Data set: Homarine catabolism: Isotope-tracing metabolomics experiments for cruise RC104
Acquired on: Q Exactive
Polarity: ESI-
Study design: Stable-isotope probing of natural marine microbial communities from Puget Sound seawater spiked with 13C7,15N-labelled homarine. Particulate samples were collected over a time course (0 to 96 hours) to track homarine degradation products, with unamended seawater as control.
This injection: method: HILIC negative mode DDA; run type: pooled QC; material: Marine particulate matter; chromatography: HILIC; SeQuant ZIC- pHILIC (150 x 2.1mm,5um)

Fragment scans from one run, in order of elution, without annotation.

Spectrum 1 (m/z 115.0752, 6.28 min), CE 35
[115.0752,100]
[59.0126,28]
[71.0489,10]
[97.9300,10]
[73.0395,7]
[61.9348,5]
[71.0128,4]
[89.8968,4]
[75.9908,4]

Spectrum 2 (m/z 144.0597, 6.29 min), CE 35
[144.0558,100]
[99.9244,63]
[118.0399,21]
[99.0665,21]
[65.9973,15]
[110.0149,12]
[65.0133,11]
[76.0573,11]
[76.9344,10]
[85.0250,9]
[72.9634,9]

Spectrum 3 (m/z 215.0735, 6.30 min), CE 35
[215.0735,100]
[66.9648,22]
[149.1155,14]
[65.9570,12]
[147.0998,8]
[143.9998,5]
[144.0079,5]
[142.9964,4]
[138.0386,3]
[159.0107,3]
[93.0525,3]
[92.0492,2]
[139.0419,2]
[158.0073,2]

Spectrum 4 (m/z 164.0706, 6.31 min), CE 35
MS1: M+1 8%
[147.0442,100]
[164.0709,57]
[72.0079,33]
[120.0444,8]

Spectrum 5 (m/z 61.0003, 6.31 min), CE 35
[60.9919,100]

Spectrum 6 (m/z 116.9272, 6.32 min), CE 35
[116.9273,100]
[99.9245,19]
[90.0085,3]
[71.0490,2]
[73.0282,1]
[66.9963,1]
[63.9871,1]

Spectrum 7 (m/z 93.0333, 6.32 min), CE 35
[93.0333,100]
[65.0133,4]
[73.0103,4]
[65.9973,2]
[65.0384,2]
[74.9894,2]
[59.0729,1]

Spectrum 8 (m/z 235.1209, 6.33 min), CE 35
[235.1211,100]
[177.0913,36]
[218.0944,13]
[220.0976,5]
[217.0864,5]
[207.1387,4]
[217.1106,3]
[190.0992,3]
[220.1464,2]
[216.1029,2]
[203.0710,1]

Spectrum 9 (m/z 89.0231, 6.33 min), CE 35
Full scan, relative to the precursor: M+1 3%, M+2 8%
[89.0231,100]
[71.0126,3]
[87.0075,2]

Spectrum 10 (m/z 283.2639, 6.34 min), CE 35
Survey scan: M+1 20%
[283.2640,100]
[219.9033,1]

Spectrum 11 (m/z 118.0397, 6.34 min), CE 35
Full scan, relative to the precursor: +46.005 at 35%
[118.0398,100]
[100.9247,62]
[65.9974,31]
[64.0179,29]
[79.0317,28]
[91.0287,28]
[99.0907,25]

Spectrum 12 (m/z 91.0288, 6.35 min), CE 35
[91.0289,100]
[74.9895,46]
[59.0126,29]
[50.0024,21]
[75.9610,7]
[64.0181,6]
[59.9661,6]
[72.9918,4]
[64.8935,2]

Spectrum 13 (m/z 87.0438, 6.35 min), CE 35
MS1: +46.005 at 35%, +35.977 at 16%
[87.0439,100]
[51.9160,3]
[61.0784,3]

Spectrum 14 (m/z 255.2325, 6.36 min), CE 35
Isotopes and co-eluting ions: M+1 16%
[255.2328,100]

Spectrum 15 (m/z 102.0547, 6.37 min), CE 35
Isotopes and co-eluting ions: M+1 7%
[102.0548,100]
[73.0282,78]
[61.9871,28]
[63.9593,5]

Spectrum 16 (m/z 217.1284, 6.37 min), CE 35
[177.0356,100]
[183.9150,75]
[94.9797,72]
[128.8329,72]
[171.9115,67]

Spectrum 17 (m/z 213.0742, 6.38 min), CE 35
[213.0782,100]
[64.9691,19]
[149.1156,12]
[63.9613,10]
[147.1000,7]
[142.0043,5]
[141.0007,3]
[93.0528,3]
[92.0494,3]
[136.0428,3]
[157.0152,2]
[137.0464,2]
[148.1123,2]
[65.9684,2]

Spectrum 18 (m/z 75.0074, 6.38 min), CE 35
[75.0076,100]
[59.9662,19]
[73.1094,4]
[69.8416,4]
[60.9878,4]
[52.7939,4]
[51.2307,4]

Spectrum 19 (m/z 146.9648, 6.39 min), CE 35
[61.9871,100]
[105.0447,4]

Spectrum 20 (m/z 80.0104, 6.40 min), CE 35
[61.9694,100]
[75.7351,71]
[61.5512,59]
[69.6828,57]
[56.0972,56]
[61.7909,46]
[50.2691,46]

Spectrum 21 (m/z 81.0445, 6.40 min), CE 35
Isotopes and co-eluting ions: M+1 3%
[81.0445,100]
[65.0133,18]
[64.0180,5]

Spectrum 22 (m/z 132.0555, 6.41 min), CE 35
[91.0289,100]
[132.0557,91]
[67.0289,66]
[105.0445,28]
[81.0444,11]
[92.9998,10]
[77.0134,10]
[65.0133,10]
[108.0615,6]
[90.0081,6]

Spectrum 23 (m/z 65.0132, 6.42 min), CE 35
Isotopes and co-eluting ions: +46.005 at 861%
[65.0133,100]
[59.4964,1]
[50.9734,1]
[62.9469,1]

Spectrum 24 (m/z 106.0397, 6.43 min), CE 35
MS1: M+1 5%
[106.0398,100]
[65.0133,15]
[64.0180,12]
[59.9952,2]
[79.0289,1]

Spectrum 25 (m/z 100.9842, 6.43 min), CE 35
[56.9946,100]
[60.9919,46]
[74.9926,36]
[82.8888,16]
[61.9610,15]
[50.9870,15]
[84.9498,14]

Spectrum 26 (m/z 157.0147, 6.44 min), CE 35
[157.0152,100]
[93.0526,56]
[90.9701,28]
[130.0399,16]
[92.0493,14]
[65.0133,6]
[74.9925,5]
[79.9800,5]
[78.9722,4]
[115.0292,3]
[89.0133,3]
[134.9722,2]
[113.0595,2]

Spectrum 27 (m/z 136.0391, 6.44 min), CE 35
[118.0399,100]
[65.0133,88]
[136.0394,71]
[96.0317,70]
[65.9973,63]
[92.0492,63]
[67.0289,47]
[109.0399,45]
[63.9405,43]
[77.0133,42]
[62.9616,41]
[66.0372,41]

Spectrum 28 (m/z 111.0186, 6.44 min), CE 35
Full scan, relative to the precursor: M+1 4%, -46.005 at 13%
[111.0188,100]
[58.0287,2]
[69.9898,2]

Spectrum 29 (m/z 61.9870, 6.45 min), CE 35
[61.9871,100]
[61.9951,22]

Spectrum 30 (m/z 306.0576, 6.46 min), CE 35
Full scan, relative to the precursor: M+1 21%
[61.9871,100]
[94.9796,12]
[166.0537,4]
[220.9354,3]

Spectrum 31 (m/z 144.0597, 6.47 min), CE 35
[99.9245,100]
[99.0664,16]
[69.9461,13]
[78.8753,13]

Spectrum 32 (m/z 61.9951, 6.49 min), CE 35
[61.9871,100]
[61.9951,24]

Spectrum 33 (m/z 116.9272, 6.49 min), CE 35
[116.9273,100]
[99.9245,18]
[73.0283,2]
[71.0489,1]
[90.0086,1]
[60.9918,1]
[57.0853,1]

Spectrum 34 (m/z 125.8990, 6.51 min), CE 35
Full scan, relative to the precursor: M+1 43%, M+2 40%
[125.8986,100]
[67.0407,2]
[112.8892,2]
[83.1092,2]

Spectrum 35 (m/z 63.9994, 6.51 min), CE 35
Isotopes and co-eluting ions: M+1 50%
[63.9994,100]
[61.8998,2]

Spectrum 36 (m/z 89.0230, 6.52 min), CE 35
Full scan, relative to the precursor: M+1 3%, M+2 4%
[89.0231,100]
[87.0075,3]
[71.0126,3]
[69.9258,1]

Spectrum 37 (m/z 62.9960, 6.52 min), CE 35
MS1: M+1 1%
[62.9961,100]

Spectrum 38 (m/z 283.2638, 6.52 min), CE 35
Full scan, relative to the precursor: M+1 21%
[283.2641,100]

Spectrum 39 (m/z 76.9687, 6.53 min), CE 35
[76.9688,100]
[59.9841,4]
[59.9661,3]

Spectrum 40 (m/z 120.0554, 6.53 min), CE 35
[120.0555,100]
[61.9871,5]
[79.0289,4]
[65.0132,4]
[88.0911,2]
[80.0262,2]

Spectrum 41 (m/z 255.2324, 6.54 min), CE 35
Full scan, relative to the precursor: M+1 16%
[255.2327,100]

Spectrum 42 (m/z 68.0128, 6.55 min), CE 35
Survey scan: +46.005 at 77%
[68.0129,100]
[50.0024,38]
[65.9973,2]
[52.5558,1]

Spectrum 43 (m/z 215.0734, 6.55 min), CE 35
[215.0735,100]
[66.9648,19]
[149.1154,12]
[65.9570,11]
[147.0998,8]
[93.0526,5]
[144.0080,5]
[143.9999,4]
[142.9965,3]
[92.0493,3]
[159.0109,2]
[138.0384,2]
[139.0417,2]
[158.0073,2]

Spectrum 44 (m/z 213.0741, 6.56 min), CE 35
[213.0779,100]
[64.9690,21]
[149.1154,12]
[63.9612,9]
[147.0998,8]
[142.0041,5]
[141.0004,4]
[93.0527,3]
[92.0493,3]
[136.0427,3]
[157.0153,2]
[137.0463,2]
[156.0114,2]
[65.9684,1]

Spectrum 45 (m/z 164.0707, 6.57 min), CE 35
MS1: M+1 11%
[147.0441,100]
[164.0708,61]
[72.0078,36]
[120.0444,8]
[82.0398,4]

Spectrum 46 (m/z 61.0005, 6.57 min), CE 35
[60.9918,100]

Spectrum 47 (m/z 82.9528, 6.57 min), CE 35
[82.9529,100]
[66.9580,5]

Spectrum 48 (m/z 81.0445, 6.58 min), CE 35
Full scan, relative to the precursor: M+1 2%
[81.0446,100]
[65.0133,18]
[64.0181,6]
[73.0248,1]

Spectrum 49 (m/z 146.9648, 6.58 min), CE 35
[61.9871,100]

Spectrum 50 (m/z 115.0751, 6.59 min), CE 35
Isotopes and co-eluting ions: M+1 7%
[115.0752,100]
[59.0126,20]
[71.0491,8]
[73.0395,8]
[97.9300,7]
[74.9925,6]
[71.0125,5]
[65.0134,5]
[95.9242,5]
[70.9092,4]

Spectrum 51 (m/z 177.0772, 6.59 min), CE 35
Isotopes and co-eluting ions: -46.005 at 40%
[177.0767,100]
[136.9390,91]
[78.9175,85]
[79.9560,66]
[150.0661,53]
[149.0962,53]
[73.0281,52]
[75.0074,38]
[63.9905,38]
[80.0939,31]

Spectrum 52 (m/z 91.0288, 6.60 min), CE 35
[91.0290,100]
[74.9895,50]
[50.0024,25]
[59.0126,13]
[75.9609,8]
[59.9660,7]
[64.0180,4]
[82.0179,2]
[72.9919,2]
[86.0048,2]
[73.0481,2]

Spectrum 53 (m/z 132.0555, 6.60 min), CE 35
[132.0557,100]
[91.0289,89]
[67.0289,56]
[105.0448,31]
[81.0446,21]
[65.0132,13]
[77.0133,9]
[93.0000,9]
[64.0181,5]
[51.9126,4]

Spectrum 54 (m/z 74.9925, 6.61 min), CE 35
[74.9925,100]
[59.9661,4]
[72.9919,1]
[72.2714,1]
[69.2916,1]
[62.0362,1]
[56.6226,1]
[72.3385,1]

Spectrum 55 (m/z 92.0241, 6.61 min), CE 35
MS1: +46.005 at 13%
[65.0133,100]
[92.0241,72]
[50.0024,6]
[74.9894,5]
[76.9567,5]
[75.9169,4]
[59.0807,4]

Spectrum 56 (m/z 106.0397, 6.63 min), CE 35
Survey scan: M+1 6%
[106.0399,100]
[65.0133,13]
[64.0181,11]
[59.9953,5]
[54.0031,1]

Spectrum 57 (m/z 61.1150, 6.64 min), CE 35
[60.9919,100]

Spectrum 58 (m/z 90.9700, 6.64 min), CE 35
[90.9701,100]
[74.9895,84]
[50.0024,33]
[59.0127,22]
[75.9609,14]
[64.0181,11]
[59.9660,7]
[89.0232,4]
[82.0524,4]

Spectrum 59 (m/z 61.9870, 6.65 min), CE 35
[61.9871,100]
[61.9951,27]

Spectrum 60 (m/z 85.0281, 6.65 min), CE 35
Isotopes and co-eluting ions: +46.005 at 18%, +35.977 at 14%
[85.0282,100]
[68.9551,39]
[56.9194,6]
[76.0157,6]
[78.0038,6]
[75.9866,6]
[62.0050,5]

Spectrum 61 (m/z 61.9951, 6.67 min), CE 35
[61.9871,100]
[61.9951,29]

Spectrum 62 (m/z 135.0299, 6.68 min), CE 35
[135.0302,100]
[92.0242,85]
[94.9794,17]
[65.0133,7]
[66.0085,5]
[88.0861,5]
[116.0695,5]
[121.8706,4]

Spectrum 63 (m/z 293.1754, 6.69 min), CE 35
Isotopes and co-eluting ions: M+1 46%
[221.1542,100]
[236.1051,92]
[220.1463,46]
[293.1774,30]
[192.1148,9]
[71.0126,7]
[61.9871,5]
[193.1589,4]

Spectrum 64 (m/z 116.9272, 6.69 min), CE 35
[116.9273,100]
[99.9245,19]
[90.0084,2]
[71.0489,2]
[73.0283,2]
[57.0333,1]
[73.0422,1]
[99.0552,1]
[72.9751,1]

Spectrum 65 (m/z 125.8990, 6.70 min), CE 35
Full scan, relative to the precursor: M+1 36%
[125.8986,100]
[59.0314,3]
[114.0581,3]
[106.0044,3]

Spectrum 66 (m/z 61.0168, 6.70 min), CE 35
[60.9918,100]

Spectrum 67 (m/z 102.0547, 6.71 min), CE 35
[102.0547,100]
[73.0283,71]
[61.9871,28]
[71.9138,5]
[61.9887,4]

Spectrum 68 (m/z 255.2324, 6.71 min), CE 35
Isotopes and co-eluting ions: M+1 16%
[255.2328,100]

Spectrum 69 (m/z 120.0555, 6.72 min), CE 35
[120.0555,100]
[61.9871,7]
[65.0133,4]
[79.0288,4]
[112.1119,3]
[92.0523,3]
[103.9192,3]
[69.9669,2]

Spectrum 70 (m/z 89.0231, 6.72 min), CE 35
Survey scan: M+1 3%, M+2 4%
[89.0231,100]
[71.0126,3]
[87.0075,2]
[63.9315,1]
[80.0340,1]

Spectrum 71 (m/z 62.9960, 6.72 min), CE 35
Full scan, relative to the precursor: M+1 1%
[62.9961,100]

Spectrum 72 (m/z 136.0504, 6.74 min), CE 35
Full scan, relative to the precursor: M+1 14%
[136.0505,100]
[63.9612,40]
[65.0132,38]
[67.0289,32]
[93.0276,32]
[118.0398,29]
[109.0396,29]
[60.0548,24]
[121.0270,24]
[64.0096,21]

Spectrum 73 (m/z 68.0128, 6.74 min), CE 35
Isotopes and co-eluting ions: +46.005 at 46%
[68.0129,100]
[50.0024,36]
[65.9973,3]
[66.4678,2]
[66.2074,1]
[58.5683,1]
[63.8575,1]
[63.0396,1]
[63.0664,1]
[60.7253,1]
[52.3462,1]

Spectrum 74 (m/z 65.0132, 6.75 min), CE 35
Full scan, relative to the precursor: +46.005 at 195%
[65.0133,100]
[64.0054,2]
[64.9691,1]

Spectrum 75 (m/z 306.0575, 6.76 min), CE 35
[61.9871,100]
[166.0537,38]
[94.9795,33]
[148.8717,7]
[190.9092,7]
[290.7682,7]
[203.1760,7]
[75.9732,7]
[199.9206,7]

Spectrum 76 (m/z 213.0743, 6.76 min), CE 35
[213.0779,100]
[64.9690,20]
[149.1155,11]
[63.9612,10]
[147.0998,7]
[142.0041,5]
[93.0527,3]
[141.0005,3]
[136.0427,3]
[92.0493,2]
[137.0462,2]
[157.0153,2]
[156.0115,2]
[65.9684,1]

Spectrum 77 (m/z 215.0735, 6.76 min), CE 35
[215.0735,100]
[66.9648,20]
[149.1154,13]
[65.9570,9]
[147.0998,8]
[143.9998,5]
[144.0078,4]
[142.9963,4]
[93.0527,3]
[92.0492,3]
[138.0385,3]
[159.0108,2]
[148.9608,2]
[158.0074,1]

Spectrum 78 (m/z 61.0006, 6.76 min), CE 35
[60.9918,100]

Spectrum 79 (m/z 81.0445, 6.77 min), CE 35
[81.0446,100]
[65.0133,19]
[64.0180,5]

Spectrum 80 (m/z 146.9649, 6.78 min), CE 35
[61.9871,100]
[105.0446,3]

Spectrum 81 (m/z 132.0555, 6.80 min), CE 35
[91.0289,100]
[132.0556,91]
[67.0289,74]
[105.0446,35]
[81.0445,26]
[65.0132,18]
[77.0131,11]
[92.9999,8]
[66.9509,6]
[62.8863,5]
[72.9424,4]
[57.9253,4]
[50.0025,4]

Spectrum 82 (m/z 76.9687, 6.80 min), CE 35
[76.9688,100]
[59.9661,4]
[59.9840,3]

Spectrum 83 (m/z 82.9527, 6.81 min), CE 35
[82.9529,100]
[66.9580,5]

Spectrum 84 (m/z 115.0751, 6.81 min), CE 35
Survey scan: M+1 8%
[115.0752,100]
[59.0126,24]
[71.0490,11]
[73.0394,8]
[74.9926,8]
[71.0126,8]
[97.9300,5]
[51.9856,5]

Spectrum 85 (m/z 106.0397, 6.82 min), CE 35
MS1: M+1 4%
[106.0398,100]
[65.0132,13]
[64.0180,11]
[59.9952,3]
[101.9313,1]
[88.0263,1]

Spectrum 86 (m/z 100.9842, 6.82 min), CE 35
[56.9945,100]
[74.9925,56]
[60.9919,47]
[58.0286,42]
[57.0333,26]
[76.0111,17]
[95.9575,15]

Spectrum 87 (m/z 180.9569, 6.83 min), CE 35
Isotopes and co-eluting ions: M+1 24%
[74.9925,100]
[140.9645,42]
[158.9751,14]
[78.9577,4]
[180.9571,4]
[80.9155,4]

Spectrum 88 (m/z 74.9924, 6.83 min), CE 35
[74.9925,100]
[59.9661,4]
[58.9107,1]

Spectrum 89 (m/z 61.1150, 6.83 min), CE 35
[60.9918,100]

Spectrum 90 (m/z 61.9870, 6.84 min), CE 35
[61.9871,100]

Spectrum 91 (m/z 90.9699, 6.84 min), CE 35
[90.9701,100]
[74.9895,58]
[50.0024,38]
[64.0180,11]
[75.9610,11]
[59.0127,10]
[59.9661,7]
[65.0133,4]
[64.0284,3]
[75.8810,3]
[72.9924,3]
